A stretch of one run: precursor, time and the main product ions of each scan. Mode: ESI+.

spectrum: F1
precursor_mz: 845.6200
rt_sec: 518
m_z: [161.098, 187.081, 189.089, 207.105, 217.091, 235.097, 279.085, 280.087, 297.092, 337.095, 449.216, 491.232, 516.092, 523.311, 561.340, 563.354, 618.391, 619.394, 621.356, 673.463, 674.465, 733.488, 734.483, 736.472, 785.580, 786.590, 842.644, 843.608]
abundance: [47, 44, 38, 48, 35, 60, 85, 43, 40, 39, 48, 36, 35, 35, 100, 43, 37, 38, 40, 88, 36, 70, 51, 40, 48, 60, 46, 35]

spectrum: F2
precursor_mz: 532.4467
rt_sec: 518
m_z: [72.994, 78.059, 89.006, 92.981, 105.002, 109.103, 115.018, 115.021, 123.116, 133.029, 140.149, 141.144, 143.017, 143.126, 144.025, 145.022, 161.025, 233.195, 271.164, 283.031, 359.812, 379.215, 389.245, 397.789, 451.717, 469.377, 513.252, 530.394]
abundance: [19, 19, 17, 20, 36, 18, 34, 21, 16, 20, 17, 16, 100, 21, 29, 20, 29, 23, 18, 17, 18, 17, 20, 22, 17, 17, 17, 20]

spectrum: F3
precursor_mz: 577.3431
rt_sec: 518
m_z: [124.929, 166.925, 168.940, 170.931, 173.022, 186.947, 198.944, 218.838, 222.949, 224.948, 240.762, 240.957, 243.963, 307.104, 311.300, 333.166, 373.155, 409.149, 410.141, 411.147, 411.183, 412.147, 420.255, 423.992, 506.341, 542.955, 575.384, 577.349]
abundance: [23, 20, 100, 32, 26, 37, 44, 27, 19, 21, 19, 80, 19, 45, 19, 23, 24, 42, 27, 35, 27, 22, 22, 22, 19, 25, 39, 61]

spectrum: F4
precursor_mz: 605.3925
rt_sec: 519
m_z: [94.067, 111.121, 125.905, 163.153, 180.997, 210.929, 221.081, 230.991, 252.058, 283.259, 284.117, 304.237, 363.210, 377.141, 400.369, 492.416, 496.239, 503.304, 507.035, 536.390, 537.396, 538.402, 539.375, 553.323, 561.419, 565.463, 568.325, 603.409]
abundance: [17, 18, 24, 19, 21, 23, 24, 18, 18, 23, 21, 22, 17, 15, 19, 22, 17, 15, 19, 17, 100, 39, 27, 23, 15, 21, 17, 57]

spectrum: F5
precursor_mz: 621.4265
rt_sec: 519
m_z: [56.017, 138.952, 163.120, 168.939, 170.937, 186.949, 222.946, 224.947, 230.280, 236.299, 240.960, 241.965, 242.817, 242.957, 301.017, 334.074, 334.118, 399.138, 409.147, 411.140, 537.394, 577.331, 578.332, 579.327, 580.306, 580.353, 619.415, 619.914]
abundance: [10, 10, 11, 22, 14, 26, 15, 14, 9, 11, 67, 19, 10, 100, 18, 12, 10, 14, 33, 29, 13, 30, 12, 36, 11, 13, 15, 10]

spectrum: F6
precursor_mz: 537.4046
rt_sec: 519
m_z: [145.018, 148.126, 182.153, 230.810, 257.236, 268.220, 282.707, 325.840, 334.355, 340.390, 365.133, 365.437, 369.208, 370.208, 371.204, 375.759, 393.214, 441.953, 459.099, 463.999, 472.276, 475.382, 498.350, 502.676, 517.731, 524.920, 529.448, 535.731]
abundance: [34, 26, 34, 30, 34, 27, 25, 27, 24, 32, 35, 28, 100, 75, 33, 26, 26, 28, 29, 32, 31, 27, 27, 28, 26, 31, 26, 28]

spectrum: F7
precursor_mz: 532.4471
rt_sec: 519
m_z: [84.034, 105.001, 105.075, 106.001, 115.021, 116.026, 128.146, 142.966, 142.990, 143.016, 144.022, 145.018, 161.032, 280.159, 331.186, 363.222, 429.271, 444.274, 455.354, 487.420, 488.322, 488.472, 489.296, 518.419, 529.374, 529.427, 530.461, 530.832]
abundance: [17, 42, 29, 19, 49, 18, 19, 21, 20, 100, 40, 23, 29, 21, 21, 21, 18, 23, 18, 31, 24, 19, 30, 18, 30, 25, 19, 21]

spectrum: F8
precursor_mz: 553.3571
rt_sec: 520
m_z: [109.103, 147.120, 178.160, 186.085, 193.114, 209.037, 222.130, 239.083, 256.263, 313.190, 314.187, 381.762, 389.242, 427.656, 441.215, 442.216, 473.475, 477.306, 497.275, 497.997, 498.286, 498.419, 499.279, 505.437, 510.398, 550.642, 551.351, 551.618]
abundance: [19, 29, 17, 14, 13, 15, 17, 15, 14, 21, 14, 16, 14, 14, 14, 14, 16, 15, 100, 16, 28, 17, 26, 16, 16, 22, 25, 18]

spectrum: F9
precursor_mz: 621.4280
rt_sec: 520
m_z: [162.958, 168.939, 172.115, 172.978, 186.951, 222.948, 224.945, 226.954, 237.844, 240.959, 241.966, 242.958, 244.962, 331.108, 335.065, 340.353, 409.143, 410.153, 411.153, 537.391, 561.420, 570.392, 577.339, 578.329, 579.335, 580.330, 619.400, 619.412]
abundance: [17, 43, 16, 17, 16, 35, 17, 16, 16, 92, 30, 96, 20, 18, 23, 20, 37, 67, 28, 21, 16, 18, 100, 62, 68, 21, 31, 31]

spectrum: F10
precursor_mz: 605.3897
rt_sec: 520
m_z: [109.103, 111.869, 125.127, 127.112, 277.875, 282.282, 290.167, 299.052, 347.358, 353.322, 355.214, 375.103, 403.254, 428.921, 463.168, 500.345, 537.392, 538.396, 538.407, 538.421, 539.379, 539.423, 540.405, 557.414, 590.506, 602.444, 603.406, 603.493]
abundance: [14, 13, 23, 22, 15, 18, 17, 18, 18, 16, 15, 13, 22, 15, 19, 15, 100, 46, 15, 68, 24, 13, 19, 20, 17, 18, 73, 16]

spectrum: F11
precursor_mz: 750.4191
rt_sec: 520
m_z: [235.019, 269.101, 331.157, 373.186, 410.347, 438.291, 505.809, 539.410, 631.420, 653.323, 679.446, 680.463, 693.342, 694.360, 695.363, 696.343, 701.446, 709.383, 710.388, 711.374, 712.375, 713.378, 726.783, 727.497, 736.456, 746.820, 747.576, 748.588]
abundance: [10, 16, 9, 11, 11, 11, 10, 11, 11, 10, 16, 17, 11, 12, 23, 12, 14, 100, 32, 34, 14, 14, 13, 10, 10, 11, 29, 21]

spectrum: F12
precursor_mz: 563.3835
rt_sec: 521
m_z: [102.128, 105.002, 182.196, 246.110, 274.165, 309.338, 310.297, 311.315, 331.172, 343.176, 385.091, 390.259, 410.311, 437.238, 438.800, 445.273, 454.543, 461.277, 467.311, 515.325, 516.328, 523.375, 524.400, 525.860, 536.276, 560.388, 561.314, 561.390]
abundance: [22, 24, 20, 24, 34, 25, 30, 30, 24, 30, 20, 31, 23, 26, 30, 22, 27, 22, 23, 25, 24, 23, 22, 26, 30, 45, 34, 100]

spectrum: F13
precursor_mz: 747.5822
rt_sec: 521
m_z: [124.085, 219.973, 226.006, 307.283, 343.010, 349.085, 419.159, 441.296, 505.241, 523.339, 575.403, 599.497, 635.455, 636.483, 648.397, 693.341, 695.328, 695.398, 707.633, 709.382, 710.388, 711.378, 737.083, 744.984, 745.189, 745.517, 745.568, 747.580]
abundance: [14, 13, 15, 14, 12, 14, 16, 13, 13, 20, 18, 12, 12, 22, 12, 18, 17, 16, 14, 100, 35, 40, 15, 13, 12, 13, 20, 60]

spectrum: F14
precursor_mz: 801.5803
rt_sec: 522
m_z: [162.935, 180.957, 194.928, 220.975, 252.964, 329.106, 333.101, 375.683, 377.168, 467.298, 513.131, 521.487, 535.387, 537.403, 538.527, 543.369, 544.371, 544.870, 545.901, 581.382, 677.339, 679.337, 705.601, 707.034, 749.363, 751.343, 799.606, 801.572]
abundance: [47, 24, 24, 37, 24, 29, 23, 25, 24, 29, 38, 24, 27, 28, 23, 64, 87, 51, 27, 28, 37, 25, 24, 25, 39, 30, 36, 100]

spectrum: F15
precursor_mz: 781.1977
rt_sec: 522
m_z: [113.890, 129.983, 129.999, 147.070, 179.144, 185.109, 225.053, 285.064, 286.988, 302.196, 328.980, 341.010, 343.017, 357.067, 360.013, 373.101, 384.333, 448.315, 454.221, 537.401, 612.904, 700.925, 756.002, 779.012, 779.483, 779.527, 779.580, 781.186]
abundance: [25, 22, 19, 25, 21, 19, 18, 20, 18, 18, 20, 21, 30, 34, 23, 19, 20, 21, 17, 25, 18, 20, 19, 19, 28, 21, 25, 100]

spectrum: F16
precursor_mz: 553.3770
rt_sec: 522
m_z: [101.080, 120.085, 132.928, 133.002, 174.124, 174.142, 208.031, 208.215, 223.065, 241.189, 264.196, 270.264, 287.276, 313.162, 314.192, 330.711, 353.161, 498.254, 510.335, 511.397, 517.047, 535.501, 550.313, 550.631, 551.353, 551.537, 551.625, 551.655]
abundance: [29, 30, 21, 21, 21, 26, 21, 24, 21, 33, 25, 21, 27, 29, 23, 27, 22, 25, 29, 23, 33, 22, 25, 82, 100, 32, 56, 23]

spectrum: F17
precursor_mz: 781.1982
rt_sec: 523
m_z: [122.101, 123.094, 129.986, 147.101, 155.147, 159.126, 223.059, 226.042, 258.158, 263.266, 284.141, 343.013, 355.053, 356.070, 356.119, 358.074, 359.020, 372.091, 512.676, 516.301, 535.405, 537.345, 597.388, 670.444, 671.469, 693.975, 779.504, 781.195]
abundance: [17, 14, 13, 15, 16, 19, 16, 15, 13, 16, 18, 16, 31, 15, 23, 16, 18, 16, 17, 14, 16, 14, 18, 16, 13, 17, 50, 100]

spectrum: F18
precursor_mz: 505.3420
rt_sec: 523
m_z: [97.100, 133.082, 137.053, 139.078, 161.131, 163.047, 199.157, 200.063, 216.173, 280.162, 283.232, 293.752, 332.175, 332.817, 334.967, 410.388, 424.854, 448.479, 457.263, 465.333, 467.349, 502.332, 502.435, 503.284, 503.325, 503.339, 503.417, 503.537]
abundance: [90, 74, 68, 74, 88, 70, 82, 82, 74, 60, 96, 94, 78, 64, 76, 68, 82, 74, 64, 70, 60, 80, 100, 62, 72, 82, 64, 90]

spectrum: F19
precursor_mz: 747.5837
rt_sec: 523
m_z: [101.080, 205.136, 227.198, 239.098, 256.066, 387.212, 401.202, 409.255, 442.300, 525.385, 537.403, 544.915, 563.350, 635.436, 636.432, 641.431, 653.300, 693.352, 694.357, 709.385, 710.384, 711.393, 713.803, 722.138, 744.457, 744.493, 745.469, 745.562]
abundance: [11, 11, 24, 12, 11, 13, 12, 15, 12, 11, 14, 11, 15, 22, 15, 14, 12, 24, 19, 100, 38, 60, 11, 15, 15, 12, 11, 36]

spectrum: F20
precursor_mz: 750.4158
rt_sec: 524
m_z: [227.201, 232.103, 240.955, 249.035, 295.258, 425.815, 427.899, 485.376, 523.216, 523.326, 552.907, 632.433, 635.440, 635.970, 653.311, 655.318, 693.350, 693.478, 694.344, 695.344, 696.340, 709.378, 710.383, 711.381, 712.374, 747.560, 748.577, 748.584]
abundance: [14, 6, 11, 6, 6, 7, 6, 6, 6, 10, 8, 8, 8, 6, 7, 8, 18, 6, 7, 19, 10, 100, 41, 46, 26, 41, 26, 17]

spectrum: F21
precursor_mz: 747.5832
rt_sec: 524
m_z: [173.135, 209.138, 213.140, 233.077, 253.166, 271.171, 290.965, 346.124, 365.304, 392.918, 469.542, 523.327, 524.323, 537.387, 539.407, 632.429, 693.341, 695.343, 699.987, 706.754, 709.376, 710.387, 711.382, 736.073, 741.120, 743.620, 744.543, 744.809]
abundance: [7, 8, 8, 7, 8, 7, 9, 7, 9, 7, 8, 11, 7, 8, 7, 8, 20, 10, 8, 8, 100, 33, 30, 8, 8, 8, 11, 8]

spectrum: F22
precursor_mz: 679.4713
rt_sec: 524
m_z: [112.130, 122.096, 164.098, 171.938, 181.153, 235.065, 292.127, 297.118, 383.129, 387.203, 398.214, 416.275, 439.196, 453.208, 468.400, 503.430, 537.402, 538.430, 589.047, 595.367, 597.117, 620.416, 621.954, 628.907, 634.405, 677.447, 677.595, 677.968]
abundance: [54, 63, 54, 55, 48, 60, 49, 55, 46, 55, 53, 48, 95, 54, 59, 48, 80, 65, 64, 46, 50, 55, 49, 65, 56, 100, 60, 48]

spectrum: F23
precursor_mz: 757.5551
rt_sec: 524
m_z: [87.967, 107.965, 122.094, 227.201, 240.152, 277.139, 299.066, 349.141, 447.291, 553.155, 557.355, 559.436, 590.057, 612.505, 620.505, 648.463, 699.540, 712.381, 713.369, 713.931, 715.394, 734.487, 747.261, 747.554, 753.984, 755.833, 755.947, 757.545]
abundance: [12, 11, 12, 19, 11, 10, 11, 12, 11, 11, 11, 13, 12, 10, 12, 10, 13, 20, 15, 12, 13, 19, 11, 10, 15, 11, 11, 100]

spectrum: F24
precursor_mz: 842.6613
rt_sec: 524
m_z: [151.033, 189.095, 207.100, 208.106, 217.090, 219.071, 233.079, 235.100, 251.095, 260.107, 261.077, 279.088, 280.095, 297.096, 298.099, 449.226, 561.331, 562.326, 583.327, 618.405, 621.370, 638.884, 673.470, 730.505, 733.489, 785.582, 786.587, 786.608]
abundance: [13, 20, 45, 19, 13, 22, 25, 29, 19, 15, 14, 100, 20, 34, 15, 19, 40, 21, 18, 18, 16, 13, 25, 20, 36, 35, 13, 21]

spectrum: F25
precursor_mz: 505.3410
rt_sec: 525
m_z: [117.069, 123.112, 142.056, 230.109, 251.747, 275.115, 291.226, 347.158, 357.179, 379.344, 413.474, 415.358, 436.225, 452.247, 453.335, 462.265, 464.197, 465.312, 466.687, 486.525, 487.276, 492.090, 502.348, 502.382, 503.315, 503.361, 503.392, 505.340]
abundance: [15, 15, 11, 12, 9, 8, 11, 13, 13, 10, 15, 11, 13, 11, 13, 7, 8, 15, 8, 15, 8, 11, 12, 11, 23, 10, 10, 100]

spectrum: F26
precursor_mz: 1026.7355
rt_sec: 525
m_z: [108.091, 149.102, 173.060, 173.135, 208.028, 299.159, 308.174, 326.193, 347.975, 354.169, 357.194, 372.190, 401.170, 497.824, 537.396, 626.394, 647.389, 795.624, 811.035, 854.561, 906.667, 935.933, 955.684, 967.695, 981.613, 998.660, 1025.187, 1026.720]
abundance: [54, 40, 36, 35, 28, 28, 36, 30, 32, 30, 32, 29, 30, 48, 62, 28, 29, 28, 35, 58, 43, 30, 31, 33, 30, 32, 36, 100]

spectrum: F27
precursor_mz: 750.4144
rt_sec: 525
m_z: [337.020, 388.208, 506.211, 524.320, 539.349, 571.260, 632.423, 635.456, 651.410, 653.279, 653.333, 654.322, 693.347, 694.338, 695.345, 695.436, 696.350, 709.258, 709.380, 710.377, 711.380, 712.374, 713.370, 713.412, 731.259, 732.266, 747.574, 748.575]
abundance: [6, 8, 8, 7, 6, 7, 7, 6, 5, 7, 9, 6, 22, 14, 10, 6, 6, 7, 100, 43, 42, 30, 7, 5, 5, 6, 12, 14]

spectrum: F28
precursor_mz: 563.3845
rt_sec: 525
m_z: [185.115, 255.159, 274.172, 281.292, 282.271, 294.086, 307.827, 310.307, 316.169, 336.137, 336.221, 347.217, 354.232, 359.160, 362.297, 371.243, 391.762, 452.462, 453.377, 487.320, 495.269, 521.314, 523.375, 527.847, 547.217, 560.411, 561.367, 561.406]
abundance: [38, 43, 29, 40, 54, 42, 34, 33, 51, 34, 34, 54, 51, 29, 40, 45, 44, 31, 35, 33, 32, 52, 38, 47, 40, 39, 44, 100]

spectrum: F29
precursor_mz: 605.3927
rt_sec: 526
m_z: [94.064, 129.072, 134.106, 149.038, 175.126, 212.139, 226.952, 239.092, 297.083, 299.018, 328.925, 338.872, 369.209, 375.265, 387.218, 394.023, 459.265, 472.444, 517.380, 518.392, 537.390, 538.402, 539.401, 540.417, 567.462, 602.468, 603.419, 603.881]
abundance: [18, 13, 15, 12, 16, 15, 14, 13, 12, 16, 11, 15, 13, 24, 16, 16, 14, 13, 14, 11, 100, 46, 15, 12, 12, 15, 27, 13]

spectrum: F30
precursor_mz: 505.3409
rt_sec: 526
m_z: [108.081, 121.099, 137.084, 143.085, 159.066, 159.119, 195.094, 225.052, 232.891, 282.282, 297.104, 303.308, 307.132, 363.127, 379.184, 390.220, 439.262, 459.295, 463.266, 467.353, 467.426, 489.365, 502.352, 502.439, 503.326, 503.373, 503.433, 505.335]
abundance: [15, 12, 18, 14, 17, 16, 23, 17, 13, 17, 15, 13, 21, 11, 14, 15, 19, 14, 17, 13, 17, 14, 13, 12, 18, 15, 19, 100]

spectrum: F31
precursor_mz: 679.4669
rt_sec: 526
m_z: [120.063, 155.070, 161.023, 163.126, 181.048, 247.210, 340.357, 345.169, 455.277, 493.331, 496.288, 501.226, 505.361, 508.677, 537.383, 538.444, 540.395, 543.333, 555.254, 578.366, 626.478, 643.389, 648.411, 650.110, 661.783, 676.459, 677.443, 679.464]
abundance: [11, 12, 11, 11, 10, 12, 12, 11, 10, 13, 10, 13, 14, 11, 17, 11, 11, 11, 10, 14, 10, 11, 11, 12, 15, 11, 28, 100]

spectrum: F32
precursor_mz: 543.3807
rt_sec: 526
m_z: [95.087, 101.920, 109.099, 136.944, 167.033, 186.026, 187.045, 190.046, 192.907, 201.162, 216.969, 218.997, 284.224, 288.069, 329.138, 345.258, 347.291, 371.197, 473.422, 523.002, 523.266, 532.856, 533.293, 540.397, 541.334, 541.382, 541.459, 543.379]
abundance: [58, 68, 87, 81, 61, 66, 76, 71, 68, 66, 69, 65, 94, 61, 60, 65, 79, 65, 66, 95, 60, 63, 69, 92, 100, 92, 63, 100]

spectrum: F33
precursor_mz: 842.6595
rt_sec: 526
m_z: [186.126, 189.092, 190.103, 193.084, 207.104, 215.071, 217.087, 233.082, 235.100, 261.088, 279.087, 297.099, 353.891, 367.197, 395.162, 561.336, 589.379, 636.421, 673.471, 674.468, 733.489, 734.473, 785.591, 786.599, 797.229, 840.627, 840.989, 842.647]
abundance: [20, 47, 22, 25, 35, 27, 27, 24, 24, 34, 100, 48, 21, 18, 20, 37, 18, 18, 31, 37, 24, 46, 50, 21, 20, 28, 18, 67]

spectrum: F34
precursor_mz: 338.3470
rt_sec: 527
m_z: [52.034, 74.006, 80.068, 89.038, 97.100, 100.930, 105.069, 107.090, 108.083, 121.075, 121.101, 135.121, 142.123, 150.092, 150.138, 162.130, 175.128, 185.114, 210.127, 252.166, 253.172, 254.247, 266.014, 282.164, 321.214, 321.317, 324.138, 336.253]
abundance: [41, 36, 46, 41, 49, 51, 39, 45, 39, 44, 100, 68, 96, 42, 36, 35, 45, 35, 78, 35, 42, 56, 66, 35, 33, 43, 35, 35]

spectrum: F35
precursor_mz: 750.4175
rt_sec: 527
m_z: [92.066, 387.207, 489.185, 494.170, 521.225, 523.330, 537.371, 631.422, 632.427, 636.436, 653.294, 653.323, 654.314, 655.294, 693.344, 694.352, 695.350, 696.351, 709.276, 709.374, 710.381, 711.379, 712.390, 713.381, 728.789, 736.498, 747.566, 748.581]
abundance: [5, 9, 5, 6, 8, 7, 5, 5, 5, 5, 5, 7, 7, 6, 21, 5, 10, 6, 5, 100, 39, 48, 21, 6, 5, 6, 6, 7]

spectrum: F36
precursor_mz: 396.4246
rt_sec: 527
m_z: [52.054, 102.093, 127.031, 130.120, 130.162, 150.036, 156.085, 158.164, 164.930, 186.131, 199.941, 212.063, 213.154, 224.142, 242.135, 243.189, 252.134, 276.724, 284.297, 296.216, 312.326, 340.354, 341.330, 341.374, 346.086, 351.692, 365.672, 394.329]
abundance: [26, 24, 23, 27, 45, 24, 35, 32, 34, 37, 32, 33, 24, 55, 31, 23, 26, 26, 41, 28, 36, 100, 25, 28, 31, 23, 24, 56]

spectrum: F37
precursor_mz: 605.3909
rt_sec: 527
m_z: [94.063, 122.089, 126.026, 143.080, 156.011, 173.077, 202.122, 207.248, 223.208, 228.174, 239.082, 267.005, 299.066, 337.283, 345.735, 380.301, 419.235, 457.283, 517.353, 537.394, 537.439, 538.403, 539.376, 544.449, 561.371, 580.042, 589.837, 603.453]
abundance: [17, 18, 12, 12, 20, 13, 18, 17, 12, 12, 12, 15, 17, 15, 15, 17, 13, 13, 17, 100, 13, 37, 15, 16, 13, 12, 13, 14]

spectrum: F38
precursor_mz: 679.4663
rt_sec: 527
m_z: [123.092, 146.074, 149.099, 158.108, 158.968, 171.061, 198.105, 286.170, 289.086, 363.166, 393.726, 433.267, 485.300, 486.335, 537.397, 539.394, 551.335, 603.518, 616.717, 619.364, 620.791, 637.550, 644.483, 676.744, 676.780, 677.075, 677.431, 677.479]
abundance: [46, 37, 34, 35, 46, 39, 40, 39, 35, 46, 37, 35, 42, 45, 65, 43, 44, 43, 37, 50, 41, 35, 40, 42, 40, 42, 100, 43]

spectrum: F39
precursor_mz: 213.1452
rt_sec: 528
m_z: [106.064, 113.038, 129.069, 130.059, 141.057, 143.073, 143.102, 144.082, 147.891, 155.061, 156.088, 168.070, 169.072, 170.076, 171.102, 180.072, 182.102, 183.087, 184.093, 184.130, 185.114, 186.088, 195.088, 196.079, 198.105, 199.122, 211.119, 213.146]
abundance: [36, 38, 90, 46, 42, 44, 42, 38, 45, 59, 41, 55, 100, 54, 47, 43, 44, 58, 46, 55, 47, 50, 44, 40, 53, 48, 41, 48]

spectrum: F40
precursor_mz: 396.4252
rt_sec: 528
m_z: [102.091, 114.096, 147.149, 153.145, 163.102, 176.009, 184.114, 197.126, 198.155, 200.206, 218.099, 219.191, 239.221, 254.190, 284.292, 296.164, 296.233, 300.154, 318.175, 320.194, 325.192, 336.227, 340.350, 341.357, 342.350, 378.339, 388.785, 394.220]
abundance: [35, 29, 40, 39, 29, 46, 32, 34, 23, 38, 41, 32, 34, 52, 100, 37, 26, 44, 38, 33, 39, 29, 62, 31, 27, 30, 46, 29]

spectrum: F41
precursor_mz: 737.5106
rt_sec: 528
m_z: [158.965, 168.109, 173.119, 227.213, 279.113, 292.885, 299.066, 300.161, 331.214, 372.916, 408.743, 439.216, 554.601, 611.902, 612.385, 633.426, 634.894, 645.348, 660.330, 663.437, 692.947, 699.932, 724.508, 735.438, 735.447, 735.488, 735.591, 735.818]
abundance: [100, 43, 42, 44, 56, 39, 52, 37, 48, 39, 43, 44, 42, 49, 46, 49, 61, 37, 44, 64, 49, 52, 72, 62, 53, 75, 40, 42]

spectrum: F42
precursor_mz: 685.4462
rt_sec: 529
m_z: [181.957, 210.143, 226.958, 231.959, 242.210, 243.127, 288.014, 311.307, 316.101, 337.104, 353.909, 375.233, 383.129, 401.337, 409.258, 413.161, 413.249, 491.872, 512.445, 537.391, 571.531, 606.411, 609.428, 626.437, 667.446, 676.563, 683.420, 683.538]
abundance: [61, 59, 43, 46, 49, 41, 40, 44, 56, 41, 45, 49, 54, 59, 43, 45, 48, 51, 46, 56, 45, 44, 44, 62, 76, 41, 100, 48]

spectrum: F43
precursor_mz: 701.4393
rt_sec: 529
m_z: [121.073, 155.105, 197.095, 266.997, 277.135, 311.282, 327.313, 359.038, 378.243, 383.124, 400.321, 441.203, 496.265, 497.275, 590.316, 613.425, 645.369, 645.434, 646.010, 646.357, 646.405, 647.378, 655.911, 662.412, 688.208, 699.467, 699.627, 699.932]
abundance: [27, 32, 32, 34, 27, 27, 32, 27, 42, 27, 27, 25, 29, 39, 46, 27, 100, 41, 26, 45, 28, 35, 39, 32, 30, 29, 37, 47]

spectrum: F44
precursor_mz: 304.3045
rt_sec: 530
m_z: [72.092, 91.055, 92.059, 115.042, 117.058, 135.098, 136.114, 148.073, 158.101, 172.112, 176.149, 176.860, 181.115, 202.157, 203.029, 204.180, 212.107, 212.237, 213.239, 221.028, 222.121, 228.144, 259.142, 261.132, 263.162, 286.218, 288.116, 304.301]
abundance: [20, 100, 20, 16, 17, 18, 17, 16, 17, 14, 13, 17, 15, 18, 23, 18, 28, 99, 19, 14, 16, 14, 20, 15, 21, 14, 18, 55]

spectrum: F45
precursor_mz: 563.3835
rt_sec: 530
m_z: [96.083, 139.034, 177.091, 184.887, 218.199, 225.154, 246.179, 310.311, 381.210, 393.214, 405.343, 407.180, 410.976, 437.354, 441.196, 466.773, 489.558, 515.342, 519.376, 525.384, 533.739, 543.712, 559.831, 560.367, 560.656, 560.876, 561.380, 563.378]
abundance: [9, 9, 11, 9, 10, 8, 9, 7, 11, 7, 7, 7, 7, 8, 9, 7, 9, 7, 10, 7, 8, 9, 9, 7, 7, 12, 17, 100]

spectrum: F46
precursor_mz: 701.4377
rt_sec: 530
m_z: [102.065, 158.968, 206.101, 213.134, 228.145, 229.143, 296.998, 378.325, 409.766, 487.339, 490.867, 497.273, 528.267, 589.297, 590.051, 613.411, 617.364, 630.365, 644.335, 645.366, 646.373, 647.372, 663.689, 698.463, 698.497, 699.465, 699.936, 701.436]
abundance: [17, 18, 14, 17, 17, 17, 17, 20, 18, 18, 17, 16, 15, 24, 19, 19, 18, 18, 16, 100, 54, 18, 20, 18, 20, 18, 25, 43]

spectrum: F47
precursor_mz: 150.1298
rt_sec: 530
m_z: [85.898, 106.066, 106.087, 108.041, 120.080, 121.088, 122.087, 132.081, 133.091, 133.949, 134.087, 134.101, 134.172, 135.097, 135.104, 148.112]
abundance: [23, 100, 25, 30, 58, 33, 18, 27, 19, 27, 27, 24, 4, 23, 29, 16]

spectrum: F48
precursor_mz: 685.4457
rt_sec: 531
m_z: [105.079, 122.096, 263.088, 299.066, 301.069, 311.094, 313.147, 343.017, 356.081, 360.712, 383.142, 424.100, 439.196, 440.243, 454.263, 467.293, 496.280, 544.065, 602.708, 609.402, 631.390, 647.971, 671.867, 682.802, 683.145, 683.433, 683.449, 685.439]
abundance: [3, 3, 3, 3, 3, 3, 3, 3, 3, 3, 3, 3, 4, 3, 3, 3, 3, 3, 3, 3, 3, 3, 3, 3, 3, 6, 3, 100]

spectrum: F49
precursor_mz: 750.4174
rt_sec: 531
m_z: [471.150, 490.206, 653.318, 693.350, 694.352, 695.351, 696.344, 709.379, 710.384, 711.382, 712.382, 713.391, 747.589]
abundance: [7, 4, 5, 24, 14, 17, 6, 100, 29, 57, 26, 5, 4]

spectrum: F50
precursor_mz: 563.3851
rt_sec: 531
m_z: [135.004, 158.963, 168.141, 184.890, 199.939, 212.026, 219.168, 226.953, 227.126, 282.289, 294.940, 318.658, 325.725, 389.261, 413.251, 445.210, 505.254, 505.939, 518.016, 519.363, 520.350, 527.198, 533.661, 550.673, 553.347, 560.406, 561.057, 561.395]
abundance: [25, 39, 20, 17, 16, 24, 23, 18, 20, 20, 19, 15, 15, 23, 20, 16, 18, 16, 27, 17, 15, 16, 16, 27, 26, 22, 17, 100]

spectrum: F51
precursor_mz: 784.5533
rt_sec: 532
m_z: [63.973, 99.939, 122.097, 123.097, 124.087, 137.109, 163.110, 287.134, 337.196, 365.209, 383.143, 393.194, 439.205, 457.301, 495.266, 496.272, 496.337, 551.322, 554.861, 607.390, 641.908, 647.404, 736.462, 781.520, 782.285]
abundance: [4, 4, 100, 24, 22, 6, 4, 4, 4, 4, 7, 4, 7, 4, 8, 7, 4, 4, 5, 11, 5, 5, 5, 8, 7]

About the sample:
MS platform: maXis
Run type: standard
Extract: methanol
Dose: 10 µM
Title: NIH Pharmacologically Active Library
Accession: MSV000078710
